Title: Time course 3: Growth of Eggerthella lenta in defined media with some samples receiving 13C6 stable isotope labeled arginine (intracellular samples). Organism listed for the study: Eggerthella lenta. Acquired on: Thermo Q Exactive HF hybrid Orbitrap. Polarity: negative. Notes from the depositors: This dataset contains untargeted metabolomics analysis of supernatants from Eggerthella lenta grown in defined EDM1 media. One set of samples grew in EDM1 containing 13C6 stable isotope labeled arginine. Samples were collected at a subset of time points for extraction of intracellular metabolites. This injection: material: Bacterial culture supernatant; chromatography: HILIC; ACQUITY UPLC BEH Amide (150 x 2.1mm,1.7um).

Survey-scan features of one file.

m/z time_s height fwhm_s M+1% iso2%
116.953 545 1.3e4 7 - -
61.998 545 1.1e4 7 - -
540.822 545 1.0e4 20 - -
113.009 545 9.6e3 6 - -
216.876 545 7.8e3 14 - -
168.987 546 7.3e3 10 - -
138.860 546 7.2e3 6 - -
212.063 547 9.1e3 53 - -
128.878 547 7.3e3 18 - -
143.035 547 7.0e3 7 - -
115.923 547 4.4e4 5 - -
112.988 547 1.9e4 6 - -
163.929 547 1.5e4 53 - -
340.836 547 9.0e3 8 - -
119.025 547 8.8e3 14 - -
158.046 547 8.7e3 26 - -
325.845 547 7.3e3 23 - -
192.933 547 7.1e3 17 - -
199.887 547 7.0e3 9 - -
118.927 548 4.5e4 108 - -
115.898 548 4.0e4 8 - -
115.925 548 2.1e4 26 - -
98.949 548 1.8e4 18 - -
147.963 548 1.6e4 89 - -
212.134 548 1.3e4 6 - -
144.930 548 1.1e4 7 - -
173.969 548 7.6e3 5 - -
398.887 548 7.3e3 5 - -
279.857 548 7.1e3 9 - -
168.030 549 9.9e3 49 - -
401.926 549 7.1e3 27 - -
152.002 552 2.3e4 5 - -
184.869 552 7.4e3 20 - -
354.829 553 7.9e3 10 - -
115.916 553 1.5e4 11 - -
116.037 553 1.0e4 24 - -
84.009 553 9.0e3 65 - -
213.073 553 8.7e3 54 - -
173.082 553 7.9e3 14 - -
123.009 555 2.6e4 61 - -
145.942 555 9.0e3 35 - -
189.889 555 7.9e3 26 - -
203.937 555 7.4e3 10 - -
134.898 555 7.2e3 13 - -
187.109 555 6.9e3 14 - -
148.044 555 4.3e4 114 - -
115.899 555 3.6e4 8 - -
146.923 555 2.8e4 29 - -
61.980 555 2.4e4 9 - -
146.935 555 2.1e4 5 - -
144.893 555 1.7e4 9 - -
100.916 555 1.6e4 5 - -
146.972 555 1.2e4 8 - -
128.009 555 1.2e4 11 - -
92.929 555 1.1e4 19 - -
138.907 555 8.2e3 3 - -
100.040 555 7.8e3 37 - -
103.920 555 7.4e3 18 - -
215.010 555 7.4e3 11 - -
88.040 556 3.3e4 42 - -
147.000 556 2.6e4 14 - -
78.959 556 2.2e4 8 - -
212.134 556 1.3e4 8 - -
217.901 556 1.0e4 74 - -
135.902 556 8.2e3 24 - -
144.955 557 1.8e4 12 - -
112.964 559 1.7e4 9 - -
115.916 559 1.4e4 14 - -
117.014 559 7.3e3 7 - -
115.943 559 4.0e4 16 - -
237.898 559 1.3e4 23 - -
92.929 559 8.4e3 8 - -
186.114 559 7.8e3 24 - -
296.820 559 7.3e3 24 - -
146.972 560 1.3e4 5 - -
317.922 560 7.5e3 11 - -
231.996 560 7.3e3 27 - -
185.947 560 7.2e3 11 - -
151.040 560 7.2e3 22 - -
116.932 561 1.5e4 12 - -
191.946 561 9.4e3 35 - -
119.024 561 9.1e3 15 - -
61.997 562 2.3e4 11 - -
254.853 562 1.2e4 29 - -
242.900 562 9.9e3 28 - -
152.905 563 8.2e3 15 - -
322.914 564 2.1e4 24 - -
154.928 565 2.6e4 26 - -
249.935 565 1.4e4 24 - -
146.973 565 1.1e4 10 - -
305.885 565 9.8e3 25 - -
159.066 565 9.3e3 72 - -
173.930 565 7.7e3 7 - -
160.061 565 7.2e3 13 - -
186.866 565 7.2e3 23 - -
128.038 565 8.9e3 9 - -
179.125 566 1.4e4 5 - -
173.105 566 1.4e4 5 - -
400.857 566 1.4e4 25 - -
300.932 566 1.1e4 10 - -
210.060 566 6.9e3 14 - -
78.959 567 3.8e4 43 - -
194.947 567 1.8e4 18 - -
236.888 567 1.7e4 26 - -
304.875 567 9.0e3 15 - -
352.904 567 8.6e3 15 - -
222.916 567 7.4e3 21 - -
214.079 567 7.1e3 10 - -
196.895 568 6.4e4 25 - -
181.947 568 5.7e4 24 - -
232.945 568 4.0e4 27 - -
216.929 568 3.1e4 20 - -
284.916 568 1.5e4 18 - -
212.017 568 1.4e4 34 - -
316.854 568 1.4e4 20 - -
116.012 568 1.1e4 30 - -
314.906 568 8.5e3 8 - -
241.892 568 8.2e3 17 - -
197.895 568 7.7e3 8 - -
336.889 568 7.7e3 14 - -
217.854 568 7.6e3 48 - -
115.898 568 4.0e4 9 - -
146.923 568 3.5e4 14 - -
254.927 568 2.8e4 27 - -
332.870 568 2.5e4 22 - -
116.905 568 2.3e4 22 - -
158.046 569 1.1e4 18 - -
310.888 569 9.6e3 30 - -
191.056 569 9.3e3 20 - -
215.074 569 7.3e3 17 - -
115.916 570 1.6e4 9 - -
159.965 570 9.8e3 19 - -
271.917 570 9.7e3 15 - -
176.936 570 9.1e3 15 - -
170.046 570 8.4e3 37 - -
213.073 570 7.6e3 21 - -
281.872 572 1.7e4 26 - -
333.939 572 1.1e4 11 - -
215.010 572 7.0e3 5 - -
264.882 572 3.4e4 29 - -
207.837 572 9.3e3 37 - -
301.906 572 8.6e3 21 - -
146.972 573 9.7e3 10 - -
119.024 573 7.3e3 20 - -
115.897 575 4.3e4 10 - -
115.916 575 1.7e4 13 - -
144.917 575 9.1e3 12 - -
102.938 575 8.0e3 17 - -
182.871 575 7.7e3 6 - -
112.023 578 1.0e4 59 - -
310.931 578 8.2e3 46 - -
61.998 578 2.0e4 16 - -
144.930 578 1.0e4 14 - -
345.894 578 9.6e3 30 - -
126.881 578 8.1e3 18 - -
183.082 578 7.2e3 17 - -
286.842 579 1.3e4 20 - -
268.878 579 1.1e4 22 - -
283.873 579 9.2e3 13 - -
182.919 580 2.3e4 13 - -
91.007 580 1.9e4 12 - -
196.922 580 1.7e4 9 - -
116.037 580 1.1e4 9 - -
148.919 581 6.2e4 12 - -
209.919 581 5.9e4 14 - -
340.860 581 5.1e4 5 - -
92.929 581 4.1e4 10 - -
148.939 581 3.2e4 8 - -
266.882 581 3.0e4 14 - -
228.905 581 2.9e4 12 - -
408.847 581 2.4e4 7 - -
357.850 581 2.4e4 7 - -
154.905 581 2.2e4 11 - -
218.854 581 1.9e4 10 - -
163.914 581 1.8e4 11 - -
150.934 581 1.3e4 7 - -
182.900 581 1.2e4 7 - -
174.864 581 1.2e4 14 - -
309.857 581 1.1e4 11 - -
478.830 581 1.1e4 7 - -
136.895 581 9.8e3 15 - -
102.934 581 9.4e3 19 - -
173.884 581 9.2e3 17 - -
173.967 581 9.1e3 7 - -
355.850 581 8.1e3 16 - -
149.024 581 8.0e3 6 - -
486.790 581 7.1e3 4 - -
260.916 582 6.5e4 15 - -
328.904 582 5.1e4 21 - -
342.855 582 3.4e4 6 - -
262.912 582 2.8e4 18 - -
89.926 582 2.8e4 11 - -
211.915 582 2.5e4 9 - -
338.859 582 2.5e4 13 - -
330.899 582 2.0e4 21 - -
388.842 582 1.8e4 12 - -
410.843 582 1.7e4 7 - -
115.916 582 1.6e4 9 - -
406.847 582 1.4e4 18 - -
359.845 582 1.4e4 9 - -
390.841 582 1.4e4 8 - -
200.890 582 1.1e4 14 - -
392.838 582 1.1e4 7 - -
91.921 582 1.1e4 11 - -
118.030 582 1.0e4 34 - -
150.916 582 9.9e3 9 - -
322.887 582 9.4e3 8 - -
327.859 582 8.3e3 20 - -
544.822 582 8.3e3 5 - -
165.929 582 8.2e3 21 - -
374.840 582 7.0e3 9 - -
91.020 582 4.6e4 14 - -
396.892 582 2.2e4 21 - -
334.870 582 1.7e4 27 - -
476.834 582 1.5e4 11 - -
344.852 582 1.2e4 8 - -
398.887 582 9.2e3 13 - -
137.898 582 8.7e3 35 - -
215.885 582 8.7e3 16 - -
173.082 582 8.1e3 38 - -
198.895 583 3.2e4 15 - -
83.931 583 9.6e3 7 - -
123.902 583 8.0e3 7 - -
115.899 584 4.2e4 23 - -
116.013 584 9.6e3 8 - -
173.885 584 7.5e3 8 - -
116.997 584 1.6e4 24 - -
128.009 584 1.1e4 26 - -
128.063 584 9.9e3 9 - -
284.916 584 9.4e3 13 - -
413.882 584 9.1e3 20 - -
230.902 584 7.7e3 14 - -
113.025 584 7.1e3 32 - -
189.862 585 9.6e3 11 - -
402.858 585 9.0e3 33 - -
240.911 585 6.9e3 18 - -
91.007 586 1.9e4 17 - -
354.829 586 1.1e4 24 - -
163.929 586 7.3e3 15 - -
400.857 587 8.8e3 10 - -
249.935 587 8.4e3 13 - -
408.824 588 7.8e3 11 - -
277.907 588 1.4e4 20 - -
333.939 588 1.0e4 11 - -
116.059 588 9.6e3 5 - -
100.040 588 7.0e3 6 - -
115.944 589 4.8e4 17 - -
212.133 589 1.3e4 28 - -
144.957 590 1.6e4 9 - -
113.008 590 1.3e4 5 - -
173.969 590 7.9e3 5 - -
117.021 591 1.6e4 21 - -
116.037 591 1.1e4 21 - -
128.038 591 1.0e4 9 - -
119.025 591 9.1e3 18 - -
464.880 591 8.6e3 8 - -
174.887 591 8.6e3 13 - -
146.934 591 1.7e4 14 - -
112.964 591 1.5e4 10 - -
115.913 591 7.7e3 27 - -
191.858 592 7.4e3 8 - -
322.914 593 9.9e3 13 - -
115.943 594 4.1e4 7 - -
115.897 594 3.6e4 7 - -
115.916 594 2.1e4 21 - -
212.016 594 1.1e4 5 - -
343.894 594 8.7e3 13 - -
202.907 594 8.2e3 9 - -
100.930 594 8.2e3 8 - -
108.936 594 7.6e3 16 - -
91.020 594 4.8e4 15 - -
116.952 594 2.4e4 24 - -
61.997 594 2.1e4 21 - -
144.955 594 2.0e4 15 - -
100.952 594 2.0e4 30 - -
113.008 594 1.6e4 31 - -
212.131 594 1.4e4 13 - -
128.061 594 1.3e4 39 - -
239.017 594 8.8e3 6 - -
215.074 594 8.7e3 83 - -
147.941 594 7.1e3 5 - -
115.923 595 4.2e4 4 - -
212.911 595 1.1e4 18 - -
186.077 595 7.5e3 21 - -
115.917 596 2.0e4 20 - -
213.073 596 7.8e3 15 - -
281.863 596 7.3e3 9 - -
167.837 597 2.3e4 33 - -
254.917 597 2.1e4 7 - -
196.853 597 1.5e4 9 - -
266.873 597 1.4e4 8 - -
162.931 597 1.2e4 17 - -
97.960 597 1.1e4 3 - -
316.844 597 1.1e4 14 - -
194.937 597 1.1e4 5 - -
221.875 597 1.1e4 10 - -
152.895 597 1.1e4 8 - -
284.839 597 9.3e3 7 - -
98.964 597 8.6e3 8 - -
128.038 597 8.3e3 13 - -
162.914 597 7.5e3 9 - -
192.911 597 7.1e3 11 - -
161.914 597 6.6e4 13 - -
181.938 597 6.5e4 7 - -
194.928 597 6.5e4 3 - -
245.895 597 6.2e4 10 - -
164.948 597 5.5e4 7 - -
199.851 597 5.3e4 10 - -
98.956 597 4.9e4 5 - -
179.883 597 4.7e4 4 - -
216.854 597 4.6e4 6 - -
259.816 597 3.4e4 7 - -
155.866 597 3.3e4 15 - -
216.919 597 3.1e4 6 - -
315.834 597 3.1e4 16 - -
264.873 597 2.7e4 7 - -
236.878 597 2.7e4 6 - -
336.858 597 2.5e4 4 - -
218.877 597 2.4e4 36 - -
317.830 597 2.2e4 8 - -
238.892 597 1.9e4 4 - -
171.911 597 1.7e4 35 - -
198.885 597 1.6e4 7 - -
338.816 597 1.5e4 5 - -
260.874 597 1.5e4 4 - -
197.808 597 1.4e4 5 - -
282.841 597 1.4e4 4 - -
316.834 597 1.3e4 5 - -
144.931 597 1.2e4 13 - -
241.883 597 1.0e4 5 - -
334.860 597 8.7e3 7 - -
294.862 597 7.8e3 5 - -
203.937 597 7.4e3 3 - -
183.934 597 7.3e3 7 - -
153.869 598 5.7e4 8 - -
186.930 598 3.6e4 8 - -
248.922 598 3.3e4 9 - -
143.916 598 2.2e4 17 - -
194.856 598 1.6e4 8 - -
164.935 598 1.5e4 6 - -
237.888 598 1.4e4 3 - -
217.854 598 1.1e4 5 - -
200.851 598 1.1e4 10 - -
144.917 598 1.0e4 11 - -
238.901 598 9.7e3 11 - -
135.902 598 9.7e3 8 - -
220.873 598 8.6e3 34 - -
305.876 598 7.0e3 5 - -
216.881 599 4.0e4 29 - -
133.067 599 2.9e4 40 - -
100.915 599 1.9e4 15 - -
100.953 599 1.7e4 10 - -
144.893 599 1.5e4 10 - -
247.892 599 1.3e4 8 - -
161.936 599 1.3e4 25 - -
158.046 599 1.2e4 5 - -
171.832 599 1.2e4 28 - -
332.860 599 1.1e4 15 - -
286.855 599 1.0e4 10 - -
154.919 599 9.2e3 6 - -
148.910 599 8.0e3 8 - -
189.932 600 3.5e4 33 19 -
169.834 600 2.7e4 29 - -
212.019 600 1.6e4 15 - -
232.923 600 1.1e4 10 - -
248.900 600 8.6e3 12 - -
238.913 600 8.5e3 50 - -
268.869 600 7.0e3 20 - -
362.876 600 1.5e4 56 - -
338.826 601 7.2e3 5 - -
174.887 601 7.1e3 15 - -
159.939 602 2.4e4 56 - -
116.933 604 1.6e4 24 - -
116.038 604 7.2e3 6 - -
91.030 604 9.1e3 39 - -
230.909 604 8.9e3 18 - -
312.836 604 7.8e3 27 - -
115.898 605 4.8e4 8 - -
146.923 605 4.3e4 13 - -
200.093 605 7.8e3 5 - -
244.849 605 7.5e3 24 - -
306.909 605 6.9e3 15 - -
78.959 607 2.7e4 6 - -
257.920 607 7.5e3 8 - -
146.973 607 7.9e3 7 - -
90.988 608 5.1e4 14 - -
144.891 608 1.9e4 9 - -
115.916 608 1.9e4 9 - -
116.012 608 1.2e4 25 - -
94.981 608 7.0e3 21 - -
115.923 609 4.7e4 6 - -
115.925 609 2.9e4 18 - -
115.926 609 1.9e4 5 - -
294.954 609 1.8e4 18 - -
175.969 609 1.8e4 22 - -
209.949 609 1.3e4 21 - -
100.936 609 1.2e4 11 - -
189.088 609 1.0e4 5 - -
83.931 609 8.9e3 30 - -
252.904 609 8.7e3 13 - -
